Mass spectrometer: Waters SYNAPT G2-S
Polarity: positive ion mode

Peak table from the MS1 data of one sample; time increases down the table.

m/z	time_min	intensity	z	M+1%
767.6791	11.44	3.4e3	-	-
737.0730	11.44	3.3e3	-	-
701.9406	11.44	3.2e3	-	-
707.4648	11.44	3.2e3	-	-
736.8760	11.44	3.0e3	-	-
763.4812	11.44	2.9e3	-	-
681.7697	11.44	2.7e3	-	-
716.9602	11.44	2.6e3	-	-
705.2861	11.44	2.5e3	-	-
663.4330	11.52	4.4e3	-	-
790.5153	11.52	3.8e3	-	-
745.6759	11.52	3.4e3	-	-
738.0631	11.52	3.2e3	-	-
686.4483	11.52	3.1e3	-	-
698.2793	11.52	3.1e3	-	-
736.9733	11.52	3.1e3	-	-
734.0743	11.52	2.9e3	-	-
736.4872	11.52	2.5e3	-	-
736.3174	11.52	2.4e3	-	-
739.3097	11.52	2.0e3	-	-
721.4609	11.58	4.6e3	-	-
698.4489	11.58	4.2e3	-	-
807.5096	11.58	4.1e3	-	-
763.2995	11.58	3.7e3	-	-
722.7929	11.58	3.5e3	-	-
711.4405	11.58	3.5e3	-	-
746.0789	11.58	3.4e3	-	-
703.4347	11.58	3.3e3	-	-
712.6243	11.58	2.8e3	3	94
734.1288	11.58	2.8e3	-	-
765.6923	11.58	2.0e3	-	-
710.4526	11.66	4.7e3	-	-
690.4453	11.66	4.5e3	2	61
824.5321	11.66	4.2e3	-	-
677.4236	11.66	3.9e3	-	-
736.8065	11.66	3.8e3	-	-
751.3186	11.66	3.5e3	-	-
681.2710	11.66	3.5e3	-	-
782.4838	11.66	3.5e3	-	-
765.2995	11.66	3.3e3	-	-
809.5220	11.66	3.3e3	-	-
767.4734	11.66	3.3e3	-	-
763.4986	11.66	3.1e3	-	-
812.5302	11.66	3.1e3	-	-
687.9419	11.66	3.0e3	-	-
744.6877	11.66	3.0e3	-	-
682.9427	11.66	3.0e3	-	-
744.6505	11.66	3.0e3	-	-
715.2813	11.66	2.8e3	-	-
713.1215	11.66	2.8e3	-	-
723.8836	11.66	2.8e3	-	-
679.5867	11.66	2.7e3	-	-
726.3007	11.66	2.5e3	2	91
769.3213	11.66	2.5e3	-	-
820.5413	11.66	2.5e3	-	-
653.4100	11.66	2.3e3	-	-
787.8967	11.66	2.3e3	-	-
760.4754	11.72	4.2e3	-	-
706.4608	11.72	4.1e3	-	-
664.4259	11.72	3.9e3	-	-
680.4442	11.72	2.8e3	-	-
731.4776	11.72	2.7e3	-	-
714.9649	11.72	2.2e3	-	-
701.4525	11.78	4.2e3	-	-
681.4344	11.78	4.0e3	-	-
786.5046	11.78	3.3e3	-	-
794.5216	11.78	3.2e3	-	-
722.9593	11.78	3.2e3	-	-
684.1013	11.78	2.9e3	-	-
659.4197	11.78	2.9e3	-	-
788.4963	11.78	2.8e3	-	-
682.2819	11.78	2.6e3	-	-
700.9418	11.78	2.3e3	-	-
721.9700	11.78	2.2e3	-	-
702.4490	11.86	4.2e3	-	-
697.4550	11.86	4.1e3	-	-
772.4945	11.86	3.0e3	-	-
835.5350	11.86	2.8e3	-	-
710.7843	11.86	2.5e3	-	-
668.4423	11.86	2.4e3	-	-
758.4715	11.86	1.9e3	-	-
673.4264	11.92	3.4e3	-	-
651.4143	11.92	2.2e3	-	-
717.9492	11.92	2.2e3	-	-
807.5220	11.92	2.2e3	-	-
710.9474	11.92	2.2e3	-	-
696.4550	11.92	1.8e3	-	-
748.4863	12.00	3.8e3	-	-
804.5113	12.00	3.7e3	-	-
782.5075	12.00	3.4e3	-	-
736.6789	12.00	3.0e3	-	-
733.2969	12.00	2.7e3	-	-
821.5294	12.00	2.3e3	-	-
663.4235	12.00	2.0e3	-	-
720.0672	12.00	1.9e3	-	-
707.7861	12.00	1.9e3	-	-
768.4978	12.06	4.4e3	-	-
721.4728	12.06	4.0e3	-	-
724.4602	12.06	4.0e3	-	-
668.4268	12.06	2.8e3	-	-
756.9854	12.06	2.2e3	-	-
738.6900	12.06	2.1e3	-	-
787.5156	12.14	3.5e3	-	-
789.5126	12.14	3.4e3	-	-
658.4260	12.14	3.2e3	-	-
768.4849	12.14	2.8e3	-	-
772.5001	12.14	2.7e3	-	-
709.9559	12.14	2.7e3	-	-
656.4132	12.14	2.3e3	-	-
845.5379	12.14	2.3e3	-	-
773.5074	12.14	2.3e3	-	-
710.6168	12.14	2.0e3	-	-
706.1333	12.14	1.9e3	-	-
685.4433	12.20	4.1e3	-	-
664.4291	12.20	1.9e3	-	-
702.9495	12.20	1.8e3	-	-
758.4933	12.26	3.0e3	-	-
826.5356	12.26	2.3e3	-	-
738.4883	12.26	2.3e3	-	-
666.4267	12.26	2.1e3	-	-
734.9665	12.26	2.1e3	-	-
703.4534	12.34	3.4e3	-	-
725.4668	12.34	3.3e3	-	-
689.4335	12.34	2.8e3	-	-
745.4695	12.34	2.6e3	-	-
806.5188	12.34	2.4e3	-	-
716.4667	12.34	2.4e3	-	-
767.5079	12.34	2.2e3	-	-
776.4821	12.34	1.9e3	-	-
732.4812	12.34	1.8e3	-	-
679.4302	12.40	3.0e3	-	-
700.4575	12.40	2.7e3	-	-
694.4544	12.40	2.5e3	-	-
690.4329	12.40	2.3e3	-	-
817.5359	12.40	2.2e3	-	-
699.6290	12.40	1.4e3	-	-
742.4632	12.48	2.9e3	-	-
740.4904	12.48	2.7e3	-	-
720.4473	12.48	2.5e3	-	-
661.4239	12.48	2.3e3	-	-
720.8812	12.48	2.2e3	-	-
778.5000	12.48	2.0e3	-	-
662.4250	12.48	1.8e3	-	-
762.5061	12.48	1.6e3	-	-
686.9367	12.48	1.6e3	-	-
719.4654	12.54	2.6e3	-	-
783.4964	12.54	2.5e3	-	-
677.4435	12.54	2.5e3	-	-
777.5008	12.54	2.5e3	-	-
692.4417	12.54	2.5e3	-	-
664.4210	12.54	2.4e3	-	-
695.4297	12.54	1.8e3	-	-
743.1378	12.54	1.7e3	-	-
734.4759	12.62	3.7e3	1	72
775.4947	12.62	2.8e3	-	-
771.5007	12.62	2.2e3	-	-
792.5129	12.62	2.0e3	-	-
797.5055	12.62	1.9e3	-	-
740.4605	12.62	1.8e3	-	-
717.6497	12.62	1.5e3	-	-
705.4638	12.68	2.1e3	-	-
717.4642	12.74	2.1e3	-	-
774.4960	12.74	2.0e3	-	-
782.4986	12.74	2.0e3	-	-
715.4681	12.74	1.9e3	-	-
750.4893	12.82	2.1e3	-	-
776.5048	12.82	1.8e3	-	-
735.4720	12.82	1.7e3	-	-
845.5383	12.82	1.4e3	-	-
788.5065	12.88	2.2e3	-	-
705.4402	12.88	2.0e3	-	-
813.5186	12.88	1.8e3	-	-
819.5187	12.88	1.8e3	-	-
695.9411	12.97	2.2e3	-	-
173.0783	12.97	2.0e3	-	-
146.9805	13.31	4.6e3	-	-
731.4636	13.31	3.6e3	-	-
217.1045	13.31	3.5e3	-	-
229.1409	13.31	3.5e3	-	-
735.9531	13.37	3.4e3	-	-
740.9642	13.37	3.3e3	-	-
246.8617	13.60	2.0e3	-	-
115.9794	13.60	1.6e3	-	-
139.9634	13.60	1.2e3	-	-
154.9902	13.65	6.2e2	-	-
156.8899	13.71	4.1e3	-	-
111.9683	13.71	3.1e3	-	-
197.9170	13.71	2.4e3	-	-
225.9109	13.71	9.3e2	-	-
239.8888	13.71	8.5e2	-	-
230.8682	13.71	5.4e2	-	-
185.8827	13.79	7.5e2	-	-
138.9631	13.79	7.1e2	-	-
114.9663	13.85	3.7e3	-	-
158.0029	13.85	3.9e2	-	-
258.8856	13.93	1.6e3	-	-
217.8594	13.93	1.5e3	-	-
192.9299	13.93	1.3e3	-	-
295.8367	13.93	9.3e2	-	-
196.8861	13.93	6.9e2	-	-
149.9544	13.93	4.4e2	-	-
252.8976	13.93	4.2e2	-	-
305.8649	13.93	2.9e2	-	-
271.8594	13.93	2.1e2	-	-
172.9770	13.99	1.9e3	-	-
135.9921	13.99	1.3e3	-	-
218.8665	13.99	1.0e3	-	-
193.9330	13.99	7.8e2	-	-
453.7829	13.99	5.2e2	-	-
408.7861	13.99	4.2e2	-	-
201.8640	13.99	3.1e2	-	-
229.8577	13.99	3.1e2	-	-
294.8398	13.99	3.0e2	-	-
152.4474	13.99	2.7e2	-	-
174.1281	13.99	2.4e2	-	-
262.8571	14.07	2.3e3	-	-
411.7546	14.07	1.2e3	-	-
237.9368	14.07	1.0e3	-	-
303.8825	14.07	8.9e2	-	-
219.9302	14.07	8.2e2	-	-
348.8864	14.07	8.0e2	-	-
172.8619	14.07	7.3e2	-	-
347.8156	14.07	6.1e2	-	-
339.8313	14.07	4.6e2	-	-
276.8835	14.07	4.5e2	-	-
235.8657	14.07	3.5e2	-	-
325.8684	14.07	3.4e2	-	-
187.4037	14.07	3.1e2	-	-
313.8806	14.07	2.9e2	-	-
253.8545	14.07	2.7e2	-	-
132.9545	14.07	2.7e2	-	-
299.8334	14.07	2.2e2	-	-
160.9661	14.07	1.9e2	-	-
177.9013	14.13	8.1e2	-	-
251.9019	14.13	6.1e2	-	-
260.8622	14.13	5.9e2	-	-
145.9297	14.13	5.2e2	-	-
136.4623	14.13	4.4e2	-	-
156.9654	14.13	4.3e2	-	-
280.8673	14.13	3.8e2	-	-
151.9437	14.13	3.0e2	-	-
412.7680	14.13	2.8e2	-	-
383.2100	14.13	2.7e2	-	-
172.9222	14.13	2.3e2	-	-
119.0885	14.13	1.9e2	-	-
307.8633	14.18	1.3e3	-	-
287.9167	14.18	6.2e2	-	-
168.9215	14.18	5.4e2	-	-
228.8857	14.18	4.4e2	-	-
128.9709	14.18	4.2e2	-	-
256.8891	14.18	2.9e2	-	-
257.8526	14.18	2.4e2	-	-
295.8700	14.18	2.3e2	-	-
331.8830	14.26	3.9e2	-	-
355.8018	14.26	3.7e2	-	-
215.8657	14.26	3.7e2	-	-
335.8570	14.26	3.0e2	-	-
329.8057	14.26	2.6e2	-	-
370.8337	14.26	2.2e2	-	-
341.8371	14.26	1.9e2	-	-
226.3940	14.32	4.3e2	-	-
398.7711	14.32	2.9e2	-	-
116.9272	14.40	3.1e2	-	-
278.3433	14.40	2.9e2	-	-
149.0241	14.40	2.6e2	-	-
260.8836	14.40	2.3e2	-	-
216.9341	14.46	5.2e2	-	-
389.8160	14.46	4.8e2	-	-
251.9064	14.54	5.6e2	-	-
257.8812	14.54	2.6e2	-	-
300.8398	14.54	1.8e2	-	-
271.8893	14.59	4.4e2	-	-
318.8526	14.59	2.9e2	-	-
238.9324	14.59	2.4e2	-	-
229.8805	14.59	2.3e2	-	-
269.8568	14.65	3.1e2	-	-
105.9632	14.65	2.1e2	-	-
